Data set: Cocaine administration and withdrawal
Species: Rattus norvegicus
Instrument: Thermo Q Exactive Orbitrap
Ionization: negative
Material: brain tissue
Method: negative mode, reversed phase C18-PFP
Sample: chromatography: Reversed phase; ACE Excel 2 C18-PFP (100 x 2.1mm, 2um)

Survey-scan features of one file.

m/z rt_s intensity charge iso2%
192.1 146 1.5e4 - -
165.0 146 1.0e4 - -
795.4 146 8.4e3 - -
314.2 146 8.1e3 - -
315.1 146 7.3e3 - -
471.2 146 6.2e3 - -
580.2 146 9.2e3 1 -
249.2 146 8.3e3 - -
253.1 146 6.7e3 - -
504.2 146 6.5e3 - -
928.2 147 3.6e4 - -
506.2 147 1.6e4 1 23
261.1 147 1.4e4 - -
275.1 147 2.6e4 1 -
549.2 147 7.5e3 - -
227.1 148 1.2e4 1 26
468.2 148 1.0e4 1 -
457.1 148 8.0e3 - -
578.2 148 6.3e3 1 -
446.2 148 3.2e4 1 -
273.1 148 2.0e4 - -
576.2 148 1.7e4 1 -
417.3 148 9.0e3 - -
297.1 149 7.4e3 1 -
410.1 149 8.2e3 - -
931.8 149 8.1e3 - -
657.3 149 7.6e3 1 -
302.1 149 6.2e3 - -
690.2 150 1.7e4 1 -
804.8 150 9.3e3 1 -
363.1 150 4.8e4 1 4
402.2 150 2.0e4 1 -
848.8 150 1.4e4 - -
872.9 150 1.0e4 1 -
870.8 150 1.0e4 - -
804.4 150 8.4e3 - -
850.9 150 6.5e3 - -
892.8 150 6.3e3 1 -
351.1 151 2.4e4 1 10
913.0 151 2.2e4 1 -
